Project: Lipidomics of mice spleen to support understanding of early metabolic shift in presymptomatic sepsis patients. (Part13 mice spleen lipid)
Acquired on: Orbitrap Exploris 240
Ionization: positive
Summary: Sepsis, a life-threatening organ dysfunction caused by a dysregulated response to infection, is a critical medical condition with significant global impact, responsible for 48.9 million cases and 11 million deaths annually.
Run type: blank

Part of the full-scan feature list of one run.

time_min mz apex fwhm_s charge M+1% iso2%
10.29 839.624 5.7e4 43 - - -
10.29 856.304 4.9e4 15 - - -
10.29 691.505 4.9e4 8 - - -
10.31 951.457 4.9e4 22 - - -
10.32 836.957 5.8e4 15 - - -
10.32 897.665 4.8e4 24 - - -
10.34 579.362 5.2e4 18 - - -
10.35 798.595 4.8e4 11 3 87 -
10.39 720.538 6.7e4 25 - - -
10.39 694.522 4.9e4 11 2 95 -
10.43 778.583 5.7e4 44 - - -
10.45 631.894 5.0e4 39 - - -
10.46 357.927 7.6e4 418 - - -
10.46 687.508 4.8e4 7 - - -
10.47 751.561 1.1e5 59 - - -
10.47 778.916 5.7e4 33 - - -
10.49 818.596 4.8e4 9 - - -
10.50 789.577 7.5e4 20 - - -
10.50 1055.354 7.1e4 15 - - -
10.50 643.484 6.2e4 77 - - -
10.50 720.874 6.1e4 32 - - -
10.51 662.832 7.4e4 8 - - -
10.51 612.163 5.5e4 44 - - -
10.51 497.424 5.0e4 11 - - -
10.51 745.548 5.0e4 20 - - -
10.52 798.263 6.4e4 5 - - -
10.54 593.442 6.5e4 23 - - -
10.54 682.180 6.1e4 40 - - -
10.55 1056.352 7.3e4 9 1 60 -
10.55 499.816 5.3e4 72 - - -
10.56 701.408 1.8e5 35 - - -
10.56 668.619 1.3e5 26 1 46 -
10.57 1026.320 1.0e5 9 1 79 -
10.57 730.534 6.3e4 15 - - -
10.57 701.193 5.1e4 24 - - -
10.58 686.440 1.5e5 42 1 31 -
10.58 748.542 9.2e4 28 - - -
10.58 601.374 4.9e4 24 - - -
10.59 707.496 6.1e4 15 - - -
10.59 965.968 6.0e4 8 - - -
10.60 750.559 1.9e5 66 - - -
10.60 760.225 6.8e4 11 - - -
10.60 1054.353 6.6e4 11 - - -
10.60 818.594 6.0e4 16 - - -
10.60 836.958 5.7e4 5 - - -
10.60 636.479 5.0e4 59 - - -
10.60 927.188 4.8e4 22 - - -
10.62 682.485 1.1e5 44 - - -
10.62 702.413 9.6e4 17 1 37 -
10.62 811.600 7.0e4 9 - - -
10.62 1398.990 4.9e4 26 1 127 -
10.63 739.553 1.5e5 60 - - -
10.63 752.563 8.2e4 56 - - -
10.63 721.507 7.1e4 11 - - -
10.63 777.576 5.5e4 8 - - -
10.63 639.398 4.9e4 19 - - -
10.63 759.900 4.8e4 40 - - -
10.65 706.495 9.1e4 12 - - -
10.65 789.577 7.6e4 14 - - -
10.65 791.587 5.2e4 13 - - -
10.66 716.521 5.9e4 30 - - -
10.66 286.927 5.2e4 69 - - -
10.66 687.507 4.9e4 5 - - -
10.67 672.491 5.0e4 36 - - -
10.67 798.262 4.9e4 11 - - -
10.68 817.943 5.2e4 8 - - -
10.68 733.547 4.9e4 25 - - -
10.73 610.625 9.1e4 61 - - -
10.76 537.535 1.1e5 50 - - -
10.77 408.851 4.9e4 126 - - -
10.78 840.125 5.4e4 77 - - -
10.78 868.645 5.2e4 49 - - -
10.79 757.557 5.7e4 11 - - -
10.79 965.716 5.4e4 11 2 138 -
10.80 740.556 7.2e4 9 - - -
10.80 776.577 6.9e4 23 - - -
10.80 749.548 5.7e4 27 - - -
10.81 637.468 6.1e4 27 2 45 -
10.83 762.559 5.4e4 12 - - -
10.83 301.142 5.1e4 62 - - -
10.90 731.535 5.4e4 54 - - -
10.99 774.563 7.0e4 11 - - -
11.00 817.608 5.5e4 26 - - -
11.03 856.632 5.6e4 3 - - -
11.03 803.589 4.8e4 11 - - -
11.07 720.874 5.7e4 24 - - -
11.07 617.385 4.9e4 38 2 73 -
11.09 818.593 5.0e4 28 - - -
11.13 753.563 6.2e4 38 - - -
11.13 601.374 5.2e4 102 2 56 -
11.14 745.547 7.3e4 9 - - -
11.16 747.263 5.0e4 9 - - -
11.16 721.207 5.0e4 46 - - -
11.21 811.102 5.3e4 8 - - -
11.23 379.014 1.6e5 3 - - -
11.23 201.008 5.6e4 5 - - -
11.26 636.479 4.8e4 59 - - -
11.30 832.606 5.4e4 5 - - -
11.33 716.520 5.2e4 53 - - -
11.33 799.595 5.1e4 3 - - -
11.40 811.605 4.8e4 61 - - -
11.42 820.602 5.1e4 11 - - -
11.43 682.180 5.2e4 26 - - -
11.51 789.576 5.6e4 13 - - -
11.64 739.887 5.3e4 64 - - -
11.87 585.443 4.9e4 17 - - -
11.88 789.576 5.1e4 19 - - -
12.09 778.582 4.9e4 38 - - -
12.10 745.548 5.3e4 19 - - -
12.10 1009.748 5.0e4 26 - - -
12.11 662.497 6.1e4 46 - - -
12.21 908.238 6.3e4 17 - - -
12.24 779.238 5.7e4 34 - - -
12.30 643.484 5.3e4 12 - - -
12.34 909.239 5.7e4 17 - - -
12.41 418.880 8.9e4 533 - - -
12.43 682.180 4.9e4 18 - - -
12.54 984.727 4.9e4 10 - - -
12.60 895.294 7.4e4 12 1 48 -
12.61 892.298 1.9e5 15 1 86 -
12.63 226.891 7.8e4 292 - - -
12.64 894.297 1.3e5 14 - - -
12.75 908.239 7.3e4 13 - - -
12.75 909.239 7.1e4 12 1 81 48
12.76 379.014 1.2e5 3 - - -
12.76 862.252 1.0e5 11 1 74 71
12.76 687.506 4.8e4 3 - - -
12.87 718.295 1.4e5 11 1 49 -
12.96 724.041 4.9e4 18 - - -
12.96 289.940 4.9e4 288 - - -
12.97 334.915 5.6e4 598 - - -
13.06 820.277 4.9e4 28 - - -
13.08 654.332 7.2e4 6 - - -
13.08 776.474 7.1e4 7 - - -
13.09 616.463 1.8e5 12 - - -
13.09 996.604 7.9e4 7 - - -
13.09 338.342 6.0e4 7 - - -
13.09 643.151 5.2e4 5 - - -
13.11 514.395 1.5e5 11 - - -
13.11 952.578 1.1e5 9 - - -
13.11 593.443 1.1e5 3 - - -
13.11 820.501 8.7e4 9 - - -
13.11 909.555 6.9e4 5 - - -
13.12 440.358 2.1e5 14 - - -
13.12 756.182 9.9e4 3 - - -
13.12 513.322 9.5e4 8 - - -
13.12 690.499 9.1e4 9 - - -
13.12 609.380 9.1e4 16 - - -
13.12 1040.631 8.5e4 5 - - -
13.12 853.624 8.3e4 5 - - -
13.13 761.558 1.2e5 4 - - -
13.13 499.314 9.7e4 13 - - -
13.13 425.365 8.0e4 4 - - -
13.14 854.624 1.5e5 5 - - -
13.14 743.045 1.4e5 5 - - -
13.14 521.327 1.3e5 11 - - -
13.14 695.020 1.2e5 5 - - -
13.14 615.455 1.1e5 7 - - -
13.14 821.107 1.1e5 3 - - -
13.14 614.410 1.0e5 6 - - -
13.15 704.516 2.2e5 7 - - -
13.15 528.411 1.8e5 20 - - -
13.15 1007.724 1.4e5 7 - - -
13.15 644.496 1.4e5 9 - - -
13.15 755.386 1.2e5 5 - - -
13.15 332.331 1.2e5 11 - - -
13.15 740.708 9.4e4 6 - - -
13.16 765.226 2.1e5 3 - - -
13.16 484.384 2.1e5 14 - - -
13.16 817.942 1.9e5 5 - - -
13.16 855.626 1.8e5 7 3 127 -
13.16 600.468 1.7e5 14 - - -
13.16 701.860 1.7e5 5 - - -
13.16 793.581 1.6e5 4 - - -
13.16 718.039 1.6e5 4 - - -
13.16 394.353 1.4e5 11 - - -
13.16 851.623 1.2e5 3 - - -
13.16 571.429 1.1e5 7 - - -
13.16 801.086 1.0e5 3 - - -
13.17 776.194 2.2e5 5 - - -
13.17 927.186 1.9e5 5 - - -
13.17 777.403 1.6e5 5 - - -
13.18 833.108 2.3e5 5 - - -
13.18 1082.803 2.3e5 5 - - -
13.18 922.681 2.2e5 8 - - -
13.18 1148.325 2.1e5 5 - - -
13.18 770.062 1.7e5 5 - - -
13.18 937.197 1.4e5 5 - - -
13.18 628.500 1.3e5 7 - - -
13.19 813.596 2.2e5 7 - - -
13.19 739.886 2.0e5 8 - - -
13.19 738.875 1.9e5 3 - - -
13.19 952.698 1.9e5 4 - - -
13.19 800.587 1.6e5 5 - - -
13.20 893.662 2.3e5 8 - - -
13.20 371.240 2.2e5 10 - - -
13.20 806.093 2.1e5 7 - - -
13.20 808.260 2.0e5 7 2 133 -
13.20 820.933 1.6e5 5 - - -
13.21 1068.043 2.2e5 10 - - -
13.21 658.512 1.8e5 10 - - -
13.21 882.645 1.8e5 6 - - -
13.22 858.043 1.7e5 8 - - -
13.24 1006.727 2.2e5 6 - - -
13.24 682.180 2.0e5 8 - - -
13.24 984.726 1.9e5 8 - - -
13.24 610.184 1.8e5 12 - - -
13.24 818.272 1.8e5 9 3 235 -
13.26 867.779 2.3e5 4 - - -
13.29 914.345 2.1e5 10 - - -
13.34 830.237 2.2e5 5 - - -
13.39 1227.907 2.3e5 5 - - -
13.39 587.549 2.2e5 9 - - -
13.39 927.290 2.1e5 5 - - -
13.39 470.369 1.6e5 459 - - -
13.40 996.941 2.2e5 7 - - -
13.40 846.235 2.2e5 4 - - -
13.40 824.052 2.1e5 5 - - -
13.40 875.773 2.0e5 4 - - -
13.40 853.302 1.8e5 7 3 208 -
13.41 1270.936 2.3e5 6 - - -
13.41 790.086 2.1e5 4 - - -
13.41 1256.177 2.1e5 4 2 111 -
13.41 338.342 1.7e5 19 - - -
13.41 464.373 1.5e5 12 - - -
13.42 1154.604 1.8e5 5 - - -
13.42 725.541 1.8e5 6 - - -
13.42 1271.440 1.7e5 5 - - -
13.42 391.284 1.2e5 7 - - -
13.42 742.271 1.2e5 3 - - -
13.43 882.656 2.3e5 4 - - -
13.43 750.994 2.2e5 3 - - -
13.43 1299.959 2.2e5 4 2 92 -
13.43 1055.585 2.0e5 5 - - -
13.43 742.555 1.9e5 5 - - -
13.43 1314.972 1.7e5 3 - - -
13.43 789.581 1.1e5 4 - - -
13.44 1314.722 2.2e5 5 - - -
13.44 767.432 2.2e5 4 - - -
13.44 1043.376 2.2e5 3 - - -
13.44 750.706 2.2e5 6 - - -
13.44 788.481 2.0e5 7 - - -
13.44 767.147 1.9e5 6 - - -
13.44 1299.709 1.7e5 4 2 158 -
13.44 882.156 1.7e5 7 3 110 -
13.44 565.354 1.4e5 6 - - -
13.44 1067.392 1.4e5 6 - - -
13.44 214.918 1.3e5 4 - - -
13.44 979.764 1.0e5 15 - - -
13.45 1343.741 2.0e5 3 - - -
13.45 775.724 2.0e5 5 - - -
13.45 463.131 1.8e5 271 - - -
13.45 891.997 1.8e5 5 3 94 -
13.45 1079.203 1.2e5 5 - - -
13.45 413.266 9.5e4 11 - - -
13.45 640.663 9.2e4 4 - - -
13.45 520.436 9.2e4 20 - - -
13.47 775.437 1.8e5 4 - - -
13.47 800.598 1.7e5 6 - - -
13.47 936.567 1.6e5 15 - - -
13.47 784.016 1.6e5 5 - - -
13.47 759.283 1.5e5 4 - - -
13.47 1285.200 1.4e5 4 2 165 -
13.47 1113.024 1.1e5 6 - - -
13.47 226.159 1.0e5 24 - - -
13.48 1314.469 2.2e5 6 - - -
13.48 767.289 2.1e5 5 - - -
13.48 783.872 2.1e5 4 - - -
13.48 1079.002 2.1e5 4 - - -
13.48 783.729 2.0e5 3 - - -
13.48 911.679 2.0e5 6 - - -
13.48 792.307 1.8e5 3 - - -
13.48 1136.843 1.8e5 7 - - -
13.48 1329.733 1.8e5 4 - - -
13.48 851.626 1.7e5 5 - - -
13.48 892.165 1.6e5 7 - - -
13.48 1101.416 1.6e5 5 - - -
13.48 1343.493 1.4e5 7 - - -
13.48 936.749 1.3e5 38 - - -
13.48 640.588 1.3e5 30 - - -
13.48 792.596 1.3e5 3 - - -
13.48 536.166 1.3e5 43 - - -
13.48 931.193 1.1e5 3 - - -
13.48 628.500 9.7e4 9 - - -
13.49 800.456 2.1e5 3 - - -
13.49 1113.226 2.0e5 3 - - -
13.49 792.023 1.7e5 3 - - -
13.49 1358.000 1.6e5 5 2 97 -
13.49 1358.253 1.5e5 5 2 121 -
13.49 1089.807 1.3e5 5 1 107 -
13.49 777.577 1.1e5 5 - - -
13.49 1343.240 1.0e5 3 - - -
13.49 926.687 1.0e5 7 - - -
13.50 1125.033 2.1e5 5 - - -
13.50 1113.424 2.1e5 5 - - -
13.50 921.019 2.0e5 4 - - -
13.50 1401.784 1.5e5 3 - - -
13.50 1401.531 1.5e5 4 - - -
13.50 1136.243 1.5e5 3 - - -
13.50 921.687 1.3e5 3 - - -
13.50 950.207 1.3e5 5 - - -
13.50 1372.765 1.3e5 5 2 98 -
13.50 614.409 1.3e5 20 - - -
13.50 753.061 1.2e5 6 - - -
13.50 800.743 1.2e5 5 - - -
13.50 702.536 1.0e5 18 - - -
13.51 959.714 2.0e5 4 - - -
13.51 1125.235 1.8e5 5 - - -
13.51 817.040 1.8e5 4 - - -
13.51 740.552 1.8e5 7 - - -
13.51 808.748 1.6e5 7 - - -
13.51 1113.826 1.5e5 4 - - -
13.51 950.374 1.3e5 3 - - -
13.51 969.387 1.2e5 4 3 209 -
13.51 817.326 1.2e5 3 - - -
13.51 992.812 1.2e5 21 - - -
13.51 731.538 1.1e5 22 - - -
13.51 816.897 1.0e5 4 - - -
13.51 1124.632 1.0e5 3 - - -
13.51 719.538 8.4e4 4 - - -
13.51 212.143 7.9e4 5 - - -
13.51 671.243 7.9e4 79 - - -
13.51 690.499 7.7e4 6 - - -
13.51 780.573 6.9e4 5 - - -
13.52 984.255 2.1e5 3 - - -
13.52 1171.467 2.0e5 4 - - -
13.52 1148.249 1.9e5 4 - - -
13.52 960.048 1.6e5 3 - - -
13.52 1171.266 1.5e5 3 - - -
13.52 940.699 1.5e5 5 - - -
13.52 1182.876 1.4e5 3 - - -
13.52 825.474 1.3e5 5 - - -
13.52 590.551 1.2e5 12 - - -
13.52 840.126 1.1e5 89 - - -
13.52 979.394 1.0e5 4 - - -
13.52 597.224 8.4e4 6 - - -
13.52 940.870 7.5e4 3 - - -
13.53 1159.656 2.1e5 4 - - -
13.53 1183.075 1.9e5 3 - - -
13.53 808.890 1.8e5 3 - - -
13.53 1148.652 1.7e5 3 - - -
13.53 1171.668 1.7e5 5 - - -
13.53 1160.058 1.6e5 3 - - -
13.53 1113.624 1.5e5 6 - - -
13.53 739.056 1.3e5 3 - - -
13.53 425.363 1.2e5 24 - - -
13.53 746.057 9.7e4 5 2 126 -
13.53 1034.823 9.6e4 14 - - -
13.54 841.915 2.1e5 5 - - -
13.54 850.207 1.8e5 4 - - -
13.54 960.215 1.5e5 3 - - -
13.54 898.167 1.2e5 9 - - -
13.54 1020.844 1.1e5 11 1 91 -
13.54 1183.276 1.1e5 3 - - -
13.54 418.880 9.4e4 54 - - -
13.54 350.254 8.5e4 59 - - -
13.55 988.901 2.1e5 2 - - -
13.55 1217.900 2.0e5 3 - - -
13.55 1206.294 2.0e5 5 1 35 -
13.55 753.563 1.6e5 7 - - -
13.55 576.535 1.6e5 12 - - -
13.55 979.227 1.4e5 3 - - -
13.55 926.268 1.2e5 16 - - -
13.55 1008.083 1.0e5 4 - - -
13.55 1195.822 9.9e4 17 - - -
13.55 483.408 8.5e4 7 - - -
13.55 513.418 8.1e4 8 - - -
13.55 321.264 6.3e4 5 - - -
13.56 1194.485 1.8e5 3 - - -
13.56 1018.088 1.4e5 5 - - -
13.56 858.637 1.1e5 7 - - -
13.56 1018.256 9.8e4 3 - - -
13.56 1027.762 7.1e4 3 - - -
13.57 811.605 1.4e5 4 - - -
13.57 1218.303 1.4e5 3 - - -
13.57 775.204 1.2e5 4 - - -
13.57 214.918 9.9e4 32 - - -
13.57 866.644 9.8e4 3 - - -
13.57 782.582 9.0e4 7 - - -
13.57 469.328 5.6e4 12 - - -
13.59 978.761 1.7e5 16 - - -
13.59 447.346 1.6e5 25 - - -
13.59 745.262 1.1e5 30 - - -
13.59 768.671 1.0e5 7 - - -
13.59 789.577 1.0e5 4 - - -
13.59 717.564 9.0e4 6 - - -
13.59 927.188 8.0e4 9 - - -
13.60 983.259 2.2e5 4 - - -
13.60 982.258 2.2e5 5 - - -
13.60 712.609 1.9e5 5 - - -
13.60 706.496 1.5e5 14 - - -
13.60 985.250 1.5e5 3 - - -
13.60 1215.749 8.3e4 15 - - -
13.60 1076.304 8.3e4 16 - - -
13.60 796.971 7.5e4 3 - - -
13.60 439.382 7.0e4 7 - - -
13.60 531.477 5.6e4 5 - - -
13.61 925.271 1.5e5 15 - - -
13.61 836.957 1.1e5 15 - - -
13.61 475.414 9.6e4 11 - - -
